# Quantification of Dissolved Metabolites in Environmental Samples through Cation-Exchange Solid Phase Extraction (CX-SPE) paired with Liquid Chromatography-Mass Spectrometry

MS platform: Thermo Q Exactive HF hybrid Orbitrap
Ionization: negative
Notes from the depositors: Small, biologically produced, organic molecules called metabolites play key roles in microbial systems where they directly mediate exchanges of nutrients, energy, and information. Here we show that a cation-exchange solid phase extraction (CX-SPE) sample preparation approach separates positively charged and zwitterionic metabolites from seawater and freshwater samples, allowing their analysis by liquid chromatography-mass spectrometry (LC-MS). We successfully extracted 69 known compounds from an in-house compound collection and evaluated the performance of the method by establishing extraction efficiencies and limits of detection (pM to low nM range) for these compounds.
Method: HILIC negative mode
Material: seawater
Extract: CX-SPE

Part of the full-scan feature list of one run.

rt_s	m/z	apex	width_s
70	145.051	1.1e6	9
70	82.029	5.0e5	11
70	66.009	4.6e5	5
70	122.035	4.4e5	10
75	96.976	3.9e5	8
77	61.987	2.2e6	11
81	65.013	1.8e6	8
81	66.009	4.3e5	7
82	239.068	4.9e5	7
85	222.077	4.2e5	7
86	293.177	5.3e5	9
87	199.170	3.0e6	8
88	269.140	5.7e5	7
89	185.154	1.9e6	7
89	237.129	4.0e5	7
90	171.139	1.1e7	7
90	93.034	3.4e5	10
91	253.145	2.6e6	6
91	209.155	1.3e6	7
91	135.944	5.6e5	338
91	173.118	3.6e5	9
92	253.088	1.0e6	6
93	157.123	3.2e7	6
93	308.027	5.1e5	11
94	194.082	1.9e6	7
94	170.997	4.9e5	95
94	212.235	4.5e5	9
95	62.996	5.6e6	340
95	298.055	1.7e6	7
95	212.877	1.2e6	11
95	211.912	8.1e5	7
95	205.160	7.3e5	63
95	202.108	7.0e5	5
95	227.356	5.3e5	8
95	199.134	3.5e5	11
96	227.038	2.1e6	6
96	211.277	1.2e6	11
96	95.979	8.2e5	94
96	135.035	6.9e5	10
96	215.165	5.1e5	9
96	283.639	5.0e5	17
96	91.980	4.8e5	8
96	377.143	4.7e5	255
96	256.237	4.5e5	130
97	212.075	1.5e9	10
97	61.995	7.3e6	48
97	141.000	4.0e6	10
97	61.987	3.8e6	21
97	283.265	1.9e6	130
97	148.113	1.2e6	10
97	177.092	1.0e6	5
97	92.050	5.9e5	11
97	211.067	5.8e5	10
97	211.787	4.9e5	10
97	221.082	4.5e5	7
98	143.107	2.2e7	5
98	146.097	5.1e5	9
98	283.629	3.8e5	16
99	106.040	1.4e7	5
99	132.056	1.0e6	9
99	61.001	9.7e5	18
99	92.024	8.0e5	5
99	171.067	7.1e5	11
99	130.040	7.1e5	10
99	63.961	6.5e5	7
99	114.935	6.2e5	30
99	96.976	5.4e5	51
100	210.041	2.7e6	6
100	183.005	1.6e6	5
100	198.059	1.2e6	8
100	210.060	7.1e5	12
100	139.076	4.0e5	9
101	213.023	1.3e6	6
101	226.054	1.2e6	13
101	185.118	4.1e5	15
101	336.328	3.9e5	56
101	238.108	3.9e5	16
102	228.070	3.1e6	12
102	61.996	7.6e5	23
102	165.040	7.1e5	6
102	237.125	6.2e5	49
102	163.076	5.0e5	5
102	284.268	3.8e5	128
103	61.987	3.7e6	17
103	155.107	3.4e5	8
104	241.018	4.6e5	5
105	91.029	1.5e6	16
105	118.040	5.6e5	16
105	168.103	3.9e5	5
106	129.091	8.8e6	5
106	242.176	1.3e6	7
106	136.051	7.1e5	10
106	66.009	5.6e5	6
106	215.002	4.1e5	6
106	122.035	3.9e5	12
106	65.997	3.9e5	10
107	171.102	1.4e6	13
108	145.086	4.6e5	6
108	90.009	4.5e5	10
108	173.118	4.3e5	6
109	80.964	6.4e5	137
110	181.991	9.5e6	5
110	182.155	5.1e6	11
112	107.049	9.0e5	7
112	149.060	8.0e5	6
112	152.035	7.2e5	6
114	112.985	3.7e5	6
116	117.091	1.3e6	7
116	230.013	1.1e6	6
117	146.024	4.6e5	8
117	184.007	4.0e5	7
117	166.014	3.5e5	9
118	165.055	4.8e6	6
118	61.987	2.3e6	11
119	183.102	9.6e5	6
120	199.007	7.8e7	6
120	115.076	1.8e7	5
120	65.013	1.8e6	4
120	93.034	8.1e5	7
120	135.044	6.8e5	6
120	68.013	6.2e5	5
120	66.009	5.7e5	4
120	82.029	4.6e5	5
120	99.019	3.4e5	5
121	92.024	1.1e6	5
121	137.024	9.5e5	6
121	121.051	9.2e5	5
121	163.062	6.7e5	5
121	122.035	4.8e5	5
121	111.055	4.1e5	5
121	129.055	4.1e5	6
121	95.024	3.9e5	19
121	123.067	3.9e5	4
121	177.078	3.8e5	4
122	215.002	6.6e5	6
122	180.033	5.1e5	5
122	168.030	4.4e5	6
122	159.102	4.3e5	6
124	138.019	4.7e6	6
125	186.113	4.1e5	8
127	106.040	2.0e7	6
127	83.024	3.3e6	6
127	107.035	3.0e6	6
127	109.040	2.3e6	7
127	91.029	2.2e6	7
127	82.040	2.1e6	5
127	65.013	2.0e6	6
127	132.056	1.6e6	7
127	92.024	1.3e6	6
127	145.051	1.3e6	5
127	120.056	1.1e6	7
127	105.045	8.9e5	7
127	130.040	8.7e5	6
127	133.051	8.2e5	7
127	68.013	8.2e5	6
127	131.036	7.7e5	6
127	82.029	7.5e5	6
127	136.051	7.3e5	6
127	123.056	7.0e5	7
127	110.035	6.8e5	6
127	148.051	6.4e5	7
127	66.009	6.3e5	4
127	147.067	6.2e5	6
127	134.035	5.9e5	6
127	157.051	5.7e5	7
127	124.051	5.6e5	7
127	150.067	5.5e5	6
127	159.067	5.2e5	7
127	186.078	5.1e5	7
127	111.055	4.8e5	6
127	95.024	4.5e5	6
127	65.997	4.2e5	5
127	107.024	4.1e5	7
127	138.067	3.9e5	6
127	108.056	3.6e5	7
127	96.056	3.5e5	7
127	90.009	3.5e5	7
128	184.991	3.3e7	6
128	157.086	6.3e5	15
128	173.118	4.8e5	7
129	135.044	2.0e6	6
129	92.050	3.4e5	6
130	61.987	2.2e6	9
130	173.082	5.2e5	7
130	151.039	4.7e5	6
131	149.024	3.5e5	7
132	169.087	5.0e5	7
134	91.021	2.7e6	5
134	137.076	1.3e6	5
134	167.087	8.5e5	5
134	153.981	5.8e5	8
134	136.070	5.6e5	5
135	101.060	3.1e6	4
135	138.019	2.1e6	4
135	143.071	1.2e6	5
135	159.102	1.1e6	4
135	94.029	9.3e5	5
135	145.086	7.5e5	4
135	128.083	5.3e5	4
135	241.145	4.0e5	5
